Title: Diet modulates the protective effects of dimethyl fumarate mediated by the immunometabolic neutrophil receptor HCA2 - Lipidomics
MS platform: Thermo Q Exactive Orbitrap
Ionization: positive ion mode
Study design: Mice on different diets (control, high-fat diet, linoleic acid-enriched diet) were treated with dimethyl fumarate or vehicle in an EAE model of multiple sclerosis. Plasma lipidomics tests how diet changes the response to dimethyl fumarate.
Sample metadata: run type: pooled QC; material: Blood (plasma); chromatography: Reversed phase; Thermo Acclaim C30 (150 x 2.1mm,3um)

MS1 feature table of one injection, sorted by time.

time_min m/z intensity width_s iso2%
16.46 1242.0762 7.8e5 12 26
16.46 603.5310 6.2e5 14 -
16.46 913.6889 4.5e5 20 -
16.46 830.6016 4.3e5 10 -
16.46 1321.1456 2.4e5 10 -
16.50 1326.1003 4.2e6 12 45
16.50 465.3933 1.1e6 14 -
16.50 577.5162 9.9e5 18 -
16.50 980.2774 9.4e5 10 85
16.50 576.5347 8.9e5 10 -
16.50 493.4244 7.5e5 12 -
16.50 1220.0375 3.2e5 10 -
16.50 734.6036 3.0e5 9 -
16.50 908.7337 2.7e5 12 -
16.50 974.7495 2.7e5 12 -
16.53 1309.1600 7.7e6 11 40
16.53 802.6659 5.8e6 22 19
16.53 836.6502 7.1e5 17 -
16.53 1022.7574 4.1e5 10 -
16.57 687.5530 1.0e7 18 11
16.57 648.6295 8.7e6 10 11
16.57 682.5975 8.6e6 15 -
16.57 1335.1756 2.6e6 10 41
16.57 1318.2334 2.3e6 8 48
16.57 495.4408 1.7e6 12 -
16.57 612.6078 1.7e6 10 12
16.57 841.7170 1.4e6 15 16
16.57 703.5273 8.9e5 15 16
16.57 686.5848 6.8e5 10 -
16.57 707.6781 3.2e5 10 -
16.57 711.6320 3.1e5 12 -
16.57 706.6813 3.1e5 10 -
16.57 738.5990 2.6e5 8 -
16.57 264.2682 2.5e5 8 -
16.57 1225.1393 2.5e5 10 -
16.57 940.5604 2.2e5 10 76
16.61 749.5482 3.4e6 10 15
16.61 760.6211 3.2e6 12 14
16.61 744.5929 1.4e6 10 -
16.61 521.4568 1.4e6 8 -
16.61 727.5664 1.4e6 10 16
16.61 856.6764 1.3e6 18 18
16.61 619.6025 1.0e6 12 12
16.61 803.7010 9.2e5 14 17
16.61 782.6039 8.1e5 12 -
16.61 804.5862 5.7e5 12 -
16.61 810.6819 4.8e5 10 -
16.61 383.3152 3.8e5 10 -
16.61 863.7013 2.5e5 12 -
16.61 697.5743 2.4e5 12 -
16.64 765.5220 2.4e5 8 -
16.66 852.6836 4.4e6 19 -
16.66 1518.4192 5.4e5 10 -
16.66 1352.1171 3.6e5 15 58
16.70 713.5688 1.1e7 13 13
16.70 708.6136 7.7e6 13 12
16.70 654.6396 2.9e6 10 -
16.70 676.6213 2.5e6 10 -
16.70 854.6973 2.3e6 21 -
16.70 870.6939 1.5e6 17 -
16.70 519.4406 1.5e6 13 -
16.70 729.5432 1.1e6 13 -
16.70 491.4093 8.2e5 13 -
16.70 911.7287 8.0e5 19 -
16.70 1284.1486 6.3e5 10 -
16.70 736.6455 5.9e5 10 -
16.70 1361.1911 5.7e5 8 -
16.70 636.6281 3.8e5 13 -
16.70 1000.7692 3.5e5 19 -
16.70 1516.4220 2.9e5 10 -
16.75 644.5948 1.2e7 11 10
16.75 604.6022 7.1e6 11 12
16.75 622.6129 3.5e6 11 10
16.75 810.6382 1.7e6 11 26
16.75 937.7454 1.0e6 19 22
16.75 586.5914 9.2e5 11 -
16.75 874.6663 7.6e5 19 -
16.75 1528.2623 5.9e5 11 -
16.75 671.5576 4.0e5 13 -
16.75 1245.6062 3.4e5 21 -
16.75 832.6187 3.0e5 11 -
16.75 772.6582 2.6e5 35 -
16.75 1099.6040 2.2e5 20 78
16.80 905.6691 1.1e7 13 17
16.80 1652.3738 3.3e6 8 55
16.80 973.6569 3.1e6 17 18
16.80 1459.2870 2.1e6 11 45
16.80 1041.6444 2.0e6 17 21
16.80 922.6589 1.4e6 13 15
16.80 1109.6320 1.4e6 17 24
16.80 818.6633 1.3e6 15 -
16.80 853.6534 1.0e6 8 19
16.80 1630.3923 1.0e6 8 55
16.80 838.1832 9.0e5 13 -
16.80 1245.5303 8.6e5 11 -
16.80 919.6871 8.4e5 15 -
16.80 895.6397 8.2e5 13 33
16.80 1732.4115 8.2e5 10 61
16.80 778.6079 7.7e5 11 -
16.80 1177.6197 6.7e5 20 30
